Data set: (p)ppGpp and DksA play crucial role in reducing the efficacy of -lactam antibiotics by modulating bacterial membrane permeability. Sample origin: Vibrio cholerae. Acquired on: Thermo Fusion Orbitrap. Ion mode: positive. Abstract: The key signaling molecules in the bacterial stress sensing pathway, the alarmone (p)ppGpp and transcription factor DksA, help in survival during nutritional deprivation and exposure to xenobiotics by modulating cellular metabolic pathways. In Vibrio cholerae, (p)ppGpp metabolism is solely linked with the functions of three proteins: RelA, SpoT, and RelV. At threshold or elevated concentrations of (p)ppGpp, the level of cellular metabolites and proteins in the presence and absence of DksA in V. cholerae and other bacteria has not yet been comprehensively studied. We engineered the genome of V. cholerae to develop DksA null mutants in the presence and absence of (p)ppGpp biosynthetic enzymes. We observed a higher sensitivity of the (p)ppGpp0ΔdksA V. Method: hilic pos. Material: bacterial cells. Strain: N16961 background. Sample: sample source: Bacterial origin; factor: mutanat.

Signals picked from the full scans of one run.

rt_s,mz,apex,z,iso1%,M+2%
344,154.0050,7.6e3,-,-,-
344,220.9414,7.3e3,-,-,-
344,318.7247,7.2e3,-,-,-
344,244.7920,6.5e3,-,-,-
344,298.7259,6.3e3,-,-,-
344,112.9785,6.1e3,-,-,-
344,251.2047,5.7e3,-,-,-
344,611.1847,5.5e3,-,-,-
344,255.1452,5.0e3,-,-,-
344,346.8150,4.9e3,-,-,-
344,73.0762,4.7e3,-,-,-
346,263.0697,4.2e4,1,11,-
346,314.9879,3.3e4,-,-,-
346,206.0482,2.0e4,-,-,-
346,236.9153,1.4e4,-,-,-
346,388.9205,1.1e4,-,-,-
346,199.0390,1.1e4,-,-,-
346,278.9556,1.0e4,-,-,-
346,631.3298,9.9e3,-,-,-
346,476.1876,9.6e3,-,-,-
346,175.1077,9.1e3,-,-,-
346,213.9345,7.7e3,-,-,-
346,118.1227,7.4e3,-,-,-
346,372.9465,7.3e3,-,-,-
346,464.8507,6.4e3,-,-,-
346,145.0972,5.6e3,-,-,-
346,129.1387,5.5e3,-,-,-
346,128.0707,5.0e3,-,-,-
346,329.1726,5.0e3,-,-,-
346,144.9275,4.9e3,-,-,-
346,274.2458,4.7e3,-,-,-
346,374.6556,4.6e3,-,-,-
346,172.9079,4.5e3,-,-,-
347,200.0230,5.9e4,1,9,-
347,234.9172,5.6e4,-,-,-
347,138.9384,3.6e4,-,-,-
347,114.8939,3.2e4,-,-,-
347,186.8283,1.7e4,-,-,-
347,227.2231,1.3e4,-,-,-
347,623.4713,9.6e3,-,-,-
347,104.9924,8.9e3,-,-,-
347,453.3436,8.4e3,-,-,-
347,169.0374,7.9e3,-,-,-
347,332.8943,7.7e3,-,-,-
347,462.8531,7.6e3,-,-,-
347,188.1281,7.3e3,-,-,-
347,602.4706,7.2e3,-,-,-
347,79.9899,7.2e3,-,-,-
347,278.9518,7.1e3,-,-,-
347,246.8405,6.7e3,-,-,-
347,316.9204,6.7e3,-,-,-
347,220.9016,6.5e3,-,-,-
347,217.1183,6.5e3,-,-,-
347,488.2716,6.2e3,-,-,-
347,566.9295,6.1e3,-,-,-
347,302.7506,5.8e3,-,-,-
347,446.8793,5.6e3,-,-,-
347,302.7456,5.6e3,-,-,-
347,202.9693,4.5e3,-,-,-
349,307.0440,5.6e4,-,-,-
349,274.2741,5.4e4,-,-,-
349,434.3127,5.1e4,1,25,-
349,414.2153,4.1e4,-,-,-
349,304.2999,3.4e4,-,-,-
349,362.1923,2.9e4,-,-,-
349,322.0550,2.0e4,-,-,-
349,572.2332,1.7e4,-,-,-
349,433.2294,1.4e4,-,-,-
349,299.0140,1.3e4,-,-,-
349,403.2188,1.2e4,-,-,-
349,729.4503,1.2e4,-,-,-
349,243.1340,1.1e4,-,-,-
349,373.2811,8.4e3,-,-,-
349,184.0455,7.1e3,-,-,-
349,220.0638,6.2e3,-,-,-
349,264.1805,5.6e3,-,-,-
349,530.5353,5.5e3,-,-,-
349,548.5065,5.4e3,-,-,-
349,300.7534,5.2e3,-,-,-
349,168.8622,4.8e3,-,-,-
349,143.9948,4.7e3,-,-,-
351,463.2399,3.6e4,-,-,-
351,429.2342,2.2e4,-,-,-
351,209.1285,2.0e4,-,-,-
351,180.9784,1.4e4,-,-,-
351,213.2074,9.6e3,-,-,-
351,270.8850,7.4e3,-,-,-
351,296.9276,6.1e3,-,-,-
351,400.1482,6.0e3,-,-,-
351,170.1288,5.7e3,-,-,-
353,141.1135,6.5e4,-,-,-
353,176.8753,4.9e4,-,-,-
353,94.9297,3.0e4,-,-,-
353,332.1817,2.6e4,-,-,-
353,160.9014,2.3e4,-,-,-
353,433.2044,1.4e4,-,-,-
353,419.2136,1.0e4,-,-,-
353,178.8735,1.0e4,-,-,-
353,222.1125,9.4e3,-,-,-
353,134.0812,8.4e3,-,-,-
353,260.1856,8.3e3,-,-,-
353,226.8208,6.5e3,-,-,-
353,546.2770,5.8e3,-,-,-
353,516.2666,5.4e3,-,-,-
353,131.0816,4.9e3,-,-,-
355,261.1445,5.3e4,-,-,-
355,251.9671,3.3e4,-,-,-
355,223.1190,2.7e4,-,-,-
355,207.0976,2.3e4,-,-,-
355,248.1241,1.4e4,-,-,-
355,235.9932,1.4e4,-,-,-
355,277.2652,1.3e4,-,-,-
355,405.1980,1.1e4,-,-,-
355,169.1336,9.7e3,-,-,-
355,303.1663,9.7e3,-,-,-
355,71.0857,9.0e3,-,-,-
355,101.0598,9.0e3,-,-,-
355,460.2402,8.7e3,-,-,-
355,157.1084,8.3e3,-,-,-
355,415.2190,8.0e3,-,-,-
355,293.1748,6.9e3,-,-,-
355,537.1658,6.6e3,-,-,-
355,99.0806,5.2e3,-,-,-
356,810.1332,4.3e4,1,31,-
356,275.1602,3.3e4,-,-,-
356,348.1766,2.6e4,-,-,-
356,469.2770,2.3e4,-,-,-
356,191.1026,1.2e4,-,-,-
356,218.1136,1.1e4,-,-,-
356,299.1004,8.7e3,-,-,-
356,751.3757,8.7e3,-,-,-
356,164.0932,8.3e3,-,-,-
356,107.0704,7.7e3,-,-,-
356,386.1326,7.3e3,-,-,-
356,490.2509,5.8e3,-,-,-
358,248.8965,6.4e4,-,-,-
358,194.9666,5.7e4,-,-,-
358,318.1660,5.5e4,1,13,-
358,806.0786,4.5e4,-,-,-
358,232.9226,4.0e4,-,-,-
358,322.8291,3.7e4,-,-,-
358,139.0979,3.4e4,-,-,-
358,344.0912,3.4e4,-,-,-
358,357.0084,3.3e4,-,-,-
358,376.1018,3.2e4,-,-,-
358,306.8552,2.6e4,-,-,-
358,324.8266,2.1e4,-,-,-
358,284.8732,2.0e4,-,-,-
358,392.9673,2.0e4,-,-,-
358,356.1220,1.3e4,-,-,-
358,304.1504,1.2e4,-,-,-
358,757.4390,1.2e4,-,-,-
358,380.7877,1.2e4,-,-,-
358,389.2032,1.2e4,-,-,-
358,390.9881,9.4e3,-,-,-
358,446.2246,7.5e3,-,-,-
358,289.2374,6.2e3,-,-,-
358,199.1693,6.0e3,-,-,-
358,387.2716,5.1e3,-,-,-
360,355.0114,5.3e4,-,-,-
360,688.5168,3.3e4,2,77,-
360,375.1875,2.0e4,-,-,-
360,359.0072,2.0e4,-,-,-
360,423.2351,1.8e4,-,-,-
360,394.9645,1.2e4,-,-,-
360,358.1973,1.1e4,-,-,-
360,117.1023,9.2e3,-,-,-
360,175.1329,7.8e3,-,-,-
362,631.9750,6.3e4,2,58,-
362,276.1078,5.2e4,-,-,-
362,518.8911,4.2e4,2,58,-
362,620.0169,3.5e4,-,-,-
362,220.0816,3.5e4,-,-,-
362,247.1289,3.1e4,-,-,-
362,673.9466,2.6e4,-,-,-
362,923.7120,1.8e4,-,-,-
362,256.0928,1.7e4,-,-,-
362,334.1609,1.5e4,-,-,-
362,657.9730,1.4e4,-,-,-
362,923.4612,1.4e4,2,91,-
362,349.1177,1.3e4,-,-,-
362,397.3062,1.3e4,-,-,-
362,199.1567,1.3e4,-,-,-
362,361.1719,9.8e3,-,-,-
362,275.1252,9.6e3,-,-,-
362,115.0867,7.0e3,-,-,-
362,470.2804,6.6e3,-,-,-
362,215.1390,5.2e3,-,-,-
363,625.1155,6.3e4,-,-,-
363,582.0610,4.7e4,-,-,-
363,668.0267,4.6e4,-,-,-
363,193.1183,3.7e4,-,-,-
363,258.0375,2.6e4,-,-,-
363,741.2914,2.5e4,-,-,-
363,500.0579,2.4e4,-,-,-
363,525.1827,2.0e4,-,-,-
363,462.3491,1.8e4,-,-,-
363,242.0538,1.6e4,-,-,-
363,558.0634,1.3e4,-,-,-
363,413.1434,1.2e4,-,-,-
363,256.0694,1.1e4,-,-,-
363,138.0550,1.0e4,-,-,-
363,344.1566,9.7e3,-,-,-
365,275.1351,5.4e4,-,-,-
365,446.9371,5.4e4,-,-,-
365,131.0339,4.7e4,-,-,-
365,430.9633,4.6e4,-,-,-
365,327.1066,4.1e4,-,-,-
365,225.9703,3.9e4,-,-,-
365,189.1234,3.8e4,-,-,-
365,375.1147,3.8e4,-,-,-
365,344.1817,3.5e4,-,-,-
365,614.3872,3.1e4,-,-,-
365,681.8914,2.9e4,2,90,-
365,712.2439,2.7e4,1,42,-
365,384.1879,2.7e4,-,-,-
365,545.2355,2.3e4,-,-,-
365,168.1019,1.9e4,-,-,-
365,398.2036,1.9e4,-,-,-
365,288.1554,1.6e4,-,-,-
365,227.0339,1.6e4,-,-,-
365,192.1594,1.4e4,-,-,-
365,495.0680,1.2e4,-,-,-
365,258.1449,1.2e4,-,-,-
365,274.1398,9.8e3,-,-,-
365,399.1278,8.8e3,-,-,-
365,290.2690,8.2e3,-,-,-
365,180.0768,6.8e3,-,-,-
367,157.0608,6.3e4,-,-,-
367,187.1077,5.6e4,-,-,-
367,714.8575,4.9e4,2,54,-
367,148.0824,3.7e4,-,-,-
367,605.0183,3.1e4,-,-,-
367,315.1088,2.6e4,-,-,-
367,249.1082,2.2e4,-,-,-
367,132.0769,1.6e4,-,-,-
367,213.0982,1.2e4,-,-,-
367,306.0755,1.2e4,-,-,-
367,284.1347,1.1e4,-,-,-
367,361.0582,1.0e4,-,-,-
367,346.1611,8.5e3,-,-,-
367,117.0659,7.4e3,-,-,-
367,233.1132,6.3e3,-,-,-
369,584.0890,5.4e4,-,-,-
369,276.1190,3.9e4,-,-,-
369,808.3571,3.8e4,-,-,-
369,213.1234,3.4e4,-,-,-
369,631.4831,3.0e4,2,87,-
369,314.0749,2.5e4,-,-,-
369,134.0449,2.4e4,-,-,-
369,74.0602,2.3e4,-,-,-
369,641.2066,2.2e4,-,-,-
369,162.1125,1.9e4,-,-,-
369,405.0096,1.8e4,-,-,-
369,339.2393,1.3e4,-,-,-
369,146.0812,1.2e4,-,-,-
370,472.0964,6.5e4,-,-,-
370,307.0440,6.3e4,-,-,-
370,253.1295,5.9e4,1,11,-
370,574.9409,5.4e4,2,69,-
370,162.0761,3.6e4,-,-,-
370,620.1003,3.1e4,-,-,-
370,370.0525,2.9e4,-,-,-
370,288.1666,2.8e4,-,-,-
370,325.1130,2.7e4,-,-,-
370,689.1215,2.6e4,-,-,-
370,677.8412,2.3e4,-,-,-
370,246.9171,2.1e4,-,-,-
370,235.0925,1.8e4,-,-,-
370,414.1696,1.6e4,-,-,-
370,268.1041,1.4e4,-,-,-
370,195.0029,1.3e4,-,-,-
370,768.1989,1.1e4,-,-,-
370,688.0248,1.1e4,-,-,-
370,727.0755,1.1e4,-,-,-
370,370.0315,7.8e3,-,-,-
370,144.0656,6.1e3,-,-,-
372,382.1722,6.5e4,-,-,-
372,248.9327,4.7e4,-,-,-
372,277.1030,3.3e4,-,-,-
372,331.0537,3.2e4,-,-,-
372,497.0569,3.2e4,-,-,-
372,362.9991,3.1e4,-,-,-
372,730.2434,3.1e4,-,-,-
372,129.0659,3.1e4,-,-,-
372,764.3640,2.8e4,-,-,-
372,389.2507,2.7e4,-,-,-
372,621.8417,2.7e4,2,69,-
372,535.0127,2.6e4,-,-,-
372,331.0450,2.6e4,-,-,-
372,649.2464,2.5e4,-,-,-
372,423.9822,2.5e4,-,-,-
372,461.8569,2.3e4,2,62,-
372,558.0402,2.3e4,-,-,-
372,232.9588,2.0e4,-,-,-
372,349.0675,1.9e4,-,-,-
372,315.0589,1.9e4,-,-,-
372,378.0804,1.8e4,-,-,-
372,266.0884,1.8e4,-,-,-
372,342.0698,1.8e4,-,-,-
372,210.9768,1.6e4,-,-,-
372,555.0623,1.4e4,-,-,-
372,306.1297,1.4e4,-,-,-
372,285.1194,1.3e4,-,-,-
372,347.0251,1.2e4,-,-,-
372,345.0347,1.1e4,-,-,-
372,556.0246,9.9e3,-,-,-
372,695.1335,9.7e3,-,-,-
372,672.1062,9.5e3,-,-,-
372,408.0086,9.4e3,-,-,-
372,246.1095,9.3e3,-,-,-
372,262.1034,8.2e3,-,-,-
374,204.0866,6.1e4,-,-,-
374,182.0924,6.0e4,-,-,-
374,484.1167,5.3e4,-,-,-
374,231.0264,3.8e4,-,-,-
374,478.9519,3.2e4,-,-,-
374,336.1401,2.9e4,-,-,-
374,716.2633,2.6e4,-,-,-
374,616.0455,2.4e4,-,-,-
374,593.0183,2.3e4,-,-,-
374,219.0976,2.2e4,-,-,-
374,640.0454,2.1e4,-,-,-
374,400.9550,1.8e4,-,-,-
374,253.0083,1.7e4,-,-,-
374,186.0761,1.6e4,-,-,-
374,420.9465,1.6e4,-,-,-
374,76.0395,1.5e4,-,-,-
374,184.1445,1.4e4,-,-,-
374,462.9781,1.4e4,-,-,-
374,405.3149,1.3e4,-,-,-
374,476.9365,1.1e4,-,-,-
374,464.0814,1.1e4,-,-,-
374,887.1271,1.1e4,-,-,-
374,440.9960,1.1e4,-,-,-
374,250.9309,9.8e3,-,-,-
374,535.1884,9.2e3,-,-,-
374,371.0364,9.1e3,-,-,-
374,710.0622,7.6e3,-,-,-
374,194.1023,7.6e3,-,-,-
374,284.2949,5.5e3,-,-,-
376,306.9382,6.1e4,-,-,-
376,137.0458,5.2e4,-,-,-
376,270.1812,4.8e4,-,-,-
376,189.1346,4.2e4,-,-,-
376,387.0103,4.2e4,-,-,-
376,213.0159,3.4e4,-,-,-
376,227.1139,3.2e4,-,-,-
376,130.0976,3.0e4,-,-,-
376,345.2245,2.8e4,-,-,-
376,97.0285,2.7e4,-,-,-
376,290.9642,2.3e4,-,-,-
376,248.0530,1.8e4,-,-,-
376,360.0691,1.8e4,-,-,-
376,536.9576,1.8e4,-,-,-
376,664.2307,1.2e4,-,-,-
376,176.8753,1.1e4,-,-,-
376,195.0052,9.2e3,-,-,-
376,308.9363,8.9e3,-,-,-
376,220.0482,7.7e3,-,-,-
376,263.2493,4.6e3,-,-,-
378,109.0285,5.3e4,-,-,-
378,150.1125,3.5e4,-,-,-
378,87.0442,3.0e4,-,-,-
378,322.1246,2.5e4,-,-,-
378,203.1139,2.2e4,-,-,-
378,86.0602,2.1e4,-,-,-
378,417.2457,2.0e4,-,-,-
378,116.0108,1.8e4,-,-,-
378,403.2300,1.8e4,-,-,-
378,399.9709,1.5e4,-,-,-
378,363.0813,9.7e3,-,-,-
378,246.0374,8.7e3,-,-,-
378,562.0935,7.5e3,-,-,-
378,365.0495,7.1e3,-,-,-
378,203.0856,7.1e3,-,-,-
378,208.1332,6.8e3,-,-,-
379,244.1292,4.1e4,-,-,-
379,584.0889,3.8e4,-,-,-
379,203.1390,3.8e4,-,-,-
379,273.0370,3.3e4,-,-,-
379,346.0412,2.7e4,-,-,-
379,566.9680,2.2e4,-,-,-
379,329.0036,2.1e4,-,-,-
379,622.0450,1.8e4,-,-,-
379,508.9626,1.6e4,-,-,-
379,422.0361,1.6e4,-,-,-
379,529.0122,1.5e4,-,-,-
379,386.0473,1.5e4,-,-,-
379,219.0053,1.5e4,-,-,-
379,404.9152,1.3e4,-,-,-
379,101.0711,1.1e4,-,-,-
379,322.0703,1.1e4,-,-,-
379,301.1507,1.1e4,-,-,-
379,497.9479,1.1e4,-,-,-
379,408.0903,9.0e3,-,-,-
379,364.0133,7.9e3,-,-,-
379,361.2447,7.2e3,-,-,-
381,402.0213,6.3e4,-,-,-
381,106.0500,6.0e4,-,-,-
